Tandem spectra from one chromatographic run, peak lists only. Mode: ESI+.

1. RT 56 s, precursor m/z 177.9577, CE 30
Large (20-100%): 96.0453 118.9212 136.0219 136.9313 154.9422 163.0453 172.9524. Small (0-20%): 164.8957 164.9685 165.0208 173.7844.

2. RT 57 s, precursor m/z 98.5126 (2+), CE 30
Large (20-100%): 77.9995 81.0706 87.0047 113.9640 131.9745. Small (0-20%): 55.0550 56.9657 65.9932 71.0499 71.9410 72.9379 74.9983 77.5011 79.0550 86.5062 87.5060 90.9484 96.0100 108.9587 112.9671 114.9665.

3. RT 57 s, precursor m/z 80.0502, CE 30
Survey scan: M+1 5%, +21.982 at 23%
Large (20-100%): 80.0503. Small (0-20%): 53.0395 56.9656 61.0116 63.9986.

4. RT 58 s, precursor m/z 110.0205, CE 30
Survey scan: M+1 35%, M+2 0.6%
Large (20-100%): 77.9995 87.0047. Small (0-20%): 67.0549 71.9410 72.9379 74.9984 78.9979 96.0098.

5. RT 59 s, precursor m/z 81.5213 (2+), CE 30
Large (20-100%): 56.9658 65.9944 71.0299 79.0551. Small (0-20%): 53.0395 53.1428 58.5057 60.9586 61.2385 62.0245 63.0073 67.5105 69.8400 72.9351 108.9975.

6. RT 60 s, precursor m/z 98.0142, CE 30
Large (20-100%): 72.9379 77.9995 87.0047. Small (0-20%): 56.9430 56.9657 65.9930 71.9300 71.9411 74.9984 81.0705 86.0073 90.9486 96.0098.

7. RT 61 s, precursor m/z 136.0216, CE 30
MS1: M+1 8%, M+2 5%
Large (20-100%): 136.0218. Small (0-20%): 109.0111.

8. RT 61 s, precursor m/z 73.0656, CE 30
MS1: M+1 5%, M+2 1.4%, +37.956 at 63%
Large (20-100%): 73.0656. Small (0-20%): 51.0183 53.0031 54.2146 55.0186 55.0551 64.8770 66.7288 71.2245.

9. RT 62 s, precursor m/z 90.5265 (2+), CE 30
Large (20-100%): 56.9657. Small (0-20%): 58.5055 65.0395 67.5107 70.0134 71.0299 72.0816 72.9380 73.0485 76.5160 79.0186 88.0239 113.9643 164.9664.

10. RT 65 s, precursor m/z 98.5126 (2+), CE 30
Large (20-100%): 81.0706 87.0047 113.9641. Small (0-20%): 55.0552 56.9431 56.9657 65.9932 71.9409 72.9379 74.9985 77.5011 77.9995 79.0550 86.5063 87.5061 96.0099 108.9586 112.9672 114.9659 131.9744 164.9461.

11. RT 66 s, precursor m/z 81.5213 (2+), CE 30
Large (20-100%): 56.9657 63.0073 65.9944 71.0298 79.0550. Small (0-20%): 52.2598 53.0395 59.5220 60.9584 62.0248 62.7308 63.2034 64.0151 88.4225 114.8701 131.6202 158.8075.

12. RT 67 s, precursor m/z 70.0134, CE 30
Large (20-100%): 56.9657. Small (0-20%): 53.2653 53.2681 60.7771.

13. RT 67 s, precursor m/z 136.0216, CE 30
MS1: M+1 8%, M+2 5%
Large (20-100%): 136.0217. Small (0-20%): 109.0109.

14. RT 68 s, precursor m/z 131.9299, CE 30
Large (20-100%): 72.9379 90.0556 113.9641. Small (0-20%): 71.9301 71.9410 86.0608 86.0970 89.9405 90.9039 90.9420 90.9484 107.9509.

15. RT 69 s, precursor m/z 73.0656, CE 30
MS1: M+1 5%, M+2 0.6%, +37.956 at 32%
Large (20-100%): 73.0656. Small (0-20%): 53.0030 55.0188 55.0552 58.0422 59.5219 63.1008.

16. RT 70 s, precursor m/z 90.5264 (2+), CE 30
Large (20-100%): 56.9657 72.9379. Small (0-20%): 58.5055 60.9585 63.0087 65.0394 67.5108 70.0134 71.0299 71.9303 72.0816 73.0486 76.5159 79.0187 88.0238 113.3367 113.9643 140.1180 140.4262 150.1600 164.9619 165.0074.

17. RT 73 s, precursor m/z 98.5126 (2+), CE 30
Large (20-100%): 72.9379 77.9995 79.0550 81.0706 87.0047 113.9641 131.9745. Small (0-20%): 55.0551 56.9431 56.9657 57.0344 71.0500 71.9411 74.9984 77.5012 86.5061 87.5061 96.0100 108.9585 112.9671 114.9668 164.9601.

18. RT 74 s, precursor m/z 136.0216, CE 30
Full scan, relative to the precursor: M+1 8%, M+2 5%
Large (20-100%): 136.0217. Small (0-20%): 109.0114.

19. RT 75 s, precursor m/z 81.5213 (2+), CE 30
Large (20-100%): 53.0394 56.9657 65.9944 79.0550. Small (0-20%): 51.5241 53.0783 53.1777 59.2572 60.9584 63.0073 64.0151 67.5106 71.0299 74.8117.

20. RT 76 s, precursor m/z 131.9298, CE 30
Large (20-100%): 72.9379 89.9405 113.9641. Small (0-20%): 71.9300 71.9411 86.0607 90.0556 90.9039 90.9410 90.9484 107.9510.

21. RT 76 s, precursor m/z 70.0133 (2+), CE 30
Large (20-100%): 56.9658. Small (0-20%): 55.9433 58.6854 61.6407 67.5108 98.7146 120.0737 127.5300.

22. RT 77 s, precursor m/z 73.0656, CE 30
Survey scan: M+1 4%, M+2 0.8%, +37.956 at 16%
Large (20-100%): 55.0551 73.0656. Small (0-20%): 51.2236 52.7175 53.0030 55.0187 56.0584 57.0582 58.0422 60.1551.

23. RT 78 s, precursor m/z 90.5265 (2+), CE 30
Large (20-100%): 56.9657 72.9379. Small (0-20%): 58.5055 60.9586 63.0085 65.0396 67.5107 70.0134 71.0300 71.9301 72.0455 72.0816 73.0486 76.5160 79.0187 88.0238 113.9644 140.5714 164.9100.

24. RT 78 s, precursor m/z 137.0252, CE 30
Large (20-100%): 94.0407 110.0354 119.0355 137.0253. Small (0-20%): 70.9866 110.0938.

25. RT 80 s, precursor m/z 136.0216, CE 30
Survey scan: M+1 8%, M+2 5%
Large (20-100%): 136.0216. Small (0-20%): 109.0111.

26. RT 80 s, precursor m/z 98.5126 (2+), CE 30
Large (20-100%): 72.9379 81.0706 87.0046 113.9640. Small (0-20%): 55.0550 56.9430 56.9656 65.9931 71.0500 71.9409 74.9983 77.5011 77.9995 79.0549 86.5062 87.5062 90.9483 96.0100 108.9586 112.9672 114.9650 131.9744.

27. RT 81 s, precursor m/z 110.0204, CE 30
Large (20-100%): 77.9995 87.0047. Small (0-20%): 67.0550 68.9830 71.9410 72.9379 74.9983 82.0145 96.0100.

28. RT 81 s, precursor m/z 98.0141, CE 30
Large (20-100%): 72.9379 77.9995 87.0047. Small (0-20%): 56.9431 56.9657 65.9931 71.9410 74.9984 81.0707 84.0037 86.0073 90.9482 96.0100.

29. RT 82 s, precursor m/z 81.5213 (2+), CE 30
Large (20-100%): 56.9656 63.0073 65.9943 71.0297 79.0549. Small (0-20%): 53.0395 57.8429 58.5054 59.5220 60.3413 60.9586 61.9525 62.0247 64.0151 77.6802 106.1533 138.1319 149.0305.

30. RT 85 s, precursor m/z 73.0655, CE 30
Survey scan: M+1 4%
Large (20-100%): 73.0656. Small (0-20%): 53.0031 55.0187 55.0551 58.0423 61.1328 67.0375.

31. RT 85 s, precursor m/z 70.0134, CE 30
Large (20-100%): 56.9655. Small (0-20%): 53.1472 56.1224.

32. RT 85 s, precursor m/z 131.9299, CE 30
Large (20-100%): 72.9379 86.0971. Small (0-20%): 69.0707 71.9301 71.9409 86.1179 89.9405 90.0557 90.9037 90.9483 113.9641.

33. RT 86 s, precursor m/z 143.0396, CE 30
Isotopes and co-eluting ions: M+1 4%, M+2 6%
Large (20-100%): 60.9873 84.9604 102.0135 120.0239. Small (0-20%): 55.0551 56.9430 60.0453 72.9380 73.9384 78.9978 83.0861 97.0082 97.1016 102.9709 114.9653.

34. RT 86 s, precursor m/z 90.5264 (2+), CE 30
Large (20-100%): 56.9657. Small (0-20%): 58.5054 65.0395 67.5107 70.0134 72.0816 72.9379 73.0484 76.5160 79.0186 88.0239 164.9350.

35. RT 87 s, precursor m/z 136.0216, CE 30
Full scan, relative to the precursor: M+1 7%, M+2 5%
Large (20-100%): 136.0217. Small (0-20%): 109.0113.

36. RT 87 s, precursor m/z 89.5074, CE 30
Large (20-100%): 72.0451. Small (0-20%): 56.9656 71.9302 72.0815 72.9378 73.0485 74.9980 77.9995 87.0047.

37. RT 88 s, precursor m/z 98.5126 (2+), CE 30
Large (20-100%): 72.9379 77.9995 81.0706 87.0047 113.9641 131.9745. Small (0-20%): 55.0551 56.9430 56.9656 71.9411 74.9983 77.5011 79.0187 79.0549 86.5062 87.5062 89.9403 90.9485 96.0099 108.9586 112.9671 114.9654.

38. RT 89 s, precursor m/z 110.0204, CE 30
Large (20-100%): 77.9995 87.0047. Small (0-20%): 67.0551 68.9830 72.9378 74.9985 96.0098.

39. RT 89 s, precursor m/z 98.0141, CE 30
Large (20-100%): 72.9378 77.9994 87.0046. Small (0-20%): 55.9352 56.9431 56.9656 65.9932 71.9300 71.9410 74.9983 81.0705 84.0035 86.0073 89.9402 90.9482 96.0100.

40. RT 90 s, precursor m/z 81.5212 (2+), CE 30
Large (20-100%): 56.9657 65.9944 71.0299 79.0550. Small (0-20%): 50.9208 53.0372 53.0395 57.3761 59.1219 59.5220 60.9584 61.9030 63.0072 64.0152 66.8700 67.5107 95.6221 104.4982 148.9787 162.1693.

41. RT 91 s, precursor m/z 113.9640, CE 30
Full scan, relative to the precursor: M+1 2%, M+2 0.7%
Large (20-100%): 72.9379. Small (0-20%): 69.0707 71.9410 79.0551 90.9483 96.0814 113.9641.

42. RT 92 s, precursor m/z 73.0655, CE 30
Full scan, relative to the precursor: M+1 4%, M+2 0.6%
Large (20-100%): 73.0656. Small (0-20%): 53.0032 53.2159 55.0188 55.0551 58.0422 66.3654 68.3958.

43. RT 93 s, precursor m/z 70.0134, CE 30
Large (20-100%): 56.9656. Small (0-20%): 53.0722 53.7691 54.9738 66.5740 67.5107.

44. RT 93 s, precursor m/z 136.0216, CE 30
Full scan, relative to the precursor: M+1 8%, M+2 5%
Large (20-100%): 136.0217. Small (0-20%): 109.0110.

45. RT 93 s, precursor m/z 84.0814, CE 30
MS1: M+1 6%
Large (20-100%): 56.9657 71.9528 72.0286. Small (0-20%): 81.0336 84.0815.

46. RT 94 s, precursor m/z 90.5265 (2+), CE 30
Large (20-100%): 56.9657. Small (0-20%): 58.5055 65.0394 67.5107 70.0134 72.0816 72.9378 73.0486 76.5160 79.0187 88.0238 113.9644 164.9085.

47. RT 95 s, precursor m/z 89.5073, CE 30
Large (20-100%): 72.0452. Small (0-20%): 56.9657 61.0293 71.9410 72.0815 72.9379 73.0485 74.9983 77.9996 87.0046.

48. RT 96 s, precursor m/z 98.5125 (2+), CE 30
Large (20-100%): 72.9379 81.0706 87.0047 113.9641. Small (0-20%): 55.0551 55.9352 56.9657 65.9933 71.9411 74.9983 77.5012 77.9994 79.0550 86.0071 86.5063 87.5060 90.9486 96.0099 108.9586 112.9672 114.9667 131.9745.

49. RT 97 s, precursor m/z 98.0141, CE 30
Large (20-100%): 72.9379 77.9994 87.0047. Small (0-20%): 55.9352 56.9431 56.9657 65.9931 71.9301 71.9409 74.9983 81.0707 84.0036 86.0072 90.9484 96.0099.

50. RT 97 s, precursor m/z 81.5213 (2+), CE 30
Large (20-100%): 56.9657 65.9944 71.0299 79.0549. Small (0-20%): 53.0394 53.1622 54.2710 58.5055 59.5220 60.9585 61.4952 62.0247 63.0073 64.0154 65.0394 66.8873 70.4411 100.0244 136.8432 138.4528 154.3598.

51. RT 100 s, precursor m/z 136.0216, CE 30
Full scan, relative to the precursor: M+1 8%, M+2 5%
Large (20-100%): 136.0216. Small (0-20%): 109.0110.

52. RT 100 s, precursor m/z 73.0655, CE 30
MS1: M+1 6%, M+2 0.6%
Large (20-100%): 73.0657. Small (0-20%): 53.0031 53.1751 53.1821 55.0187 55.0551 55.6726 58.6646.

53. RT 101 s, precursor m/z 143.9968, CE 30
Large (20-100%): 84.9604 120.0241. Small (0-20%): 56.9656 60.9874 71.9527 78.9977 97.0081 102.0135 102.9709 121.0078 121.0275 121.9662 122.0194.

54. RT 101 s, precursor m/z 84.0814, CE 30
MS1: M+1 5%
Large (20-100%): 56.9657 71.9528 72.0286 84.0815. Small (0-20%): 55.0550.

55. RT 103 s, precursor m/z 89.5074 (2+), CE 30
Large (20-100%): 72.0452. Small (0-20%): 56.9658 72.0816 72.9380 73.0487 74.9985 77.9997 87.0048 108.9588 112.9677 113.9641 131.9745.

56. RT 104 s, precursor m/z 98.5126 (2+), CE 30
Large (20-100%): 72.9379 81.0706 87.0047 113.9640. Small (0-20%): 55.0551 55.9352 56.9656 71.9410 74.9983 77.5009 77.9995 79.0550 86.5063 87.5063 90.9484 96.0099 108.9588 112.9672 114.9658 131.9744.

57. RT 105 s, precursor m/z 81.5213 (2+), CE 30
Large (20-100%): 56.9658 63.0074 65.9944 71.0300 79.0550. Small (0-20%): 52.9677 53.0395 53.1666 56.5497 58.5055 59.5219 60.9586 64.0151 67.5106 70.6626 77.1095 78.1653 86.8189 100.9822 104.6797 122.6512.

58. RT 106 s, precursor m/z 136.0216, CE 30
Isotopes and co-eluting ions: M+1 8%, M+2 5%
Large (20-100%): 136.0217. Small (0-20%): 109.0110.

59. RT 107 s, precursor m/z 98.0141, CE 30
Large (20-100%): 72.9379 77.9995 87.0047. Small (0-20%): 56.9430 56.9657 65.9932 71.9411 74.9984 81.0705 86.0071 90.9481 96.0100.

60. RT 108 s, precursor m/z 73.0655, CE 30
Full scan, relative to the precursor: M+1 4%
Large (20-100%): 73.0656. Small (0-20%): 53.0031 55.0187 55.0551 59.8867 71.0300.

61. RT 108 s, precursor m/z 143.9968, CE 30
Large (20-100%): 84.9604 120.0240. Small (0-20%): 60.9874 78.9980 97.0083 102.0136 102.9707 103.9560 121.0077 121.0273 121.9666 122.0201.

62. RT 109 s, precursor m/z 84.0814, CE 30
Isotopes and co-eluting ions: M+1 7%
Large (20-100%): 56.9656 71.9526 72.0286. Small (0-20%): 55.0550.

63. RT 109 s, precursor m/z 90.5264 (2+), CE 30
Large (20-100%): 56.9658. Small (0-20%): 58.5056 65.0395 67.5107 70.0134 71.0302 72.0816 72.9380 73.0487 76.5160 79.0187 88.0239 113.9642 164.9510.

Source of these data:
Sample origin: Homo sapiens
Mass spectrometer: Thermo Q Exactive Orbitrap
Material: cultured cells
Time: 24 h
Strain: 5637 bladder cancer cell line
Method: positive mode, reversed phase
This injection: sample source: T24 cells; treatment: Hypoxia plus glucose restriction
Title: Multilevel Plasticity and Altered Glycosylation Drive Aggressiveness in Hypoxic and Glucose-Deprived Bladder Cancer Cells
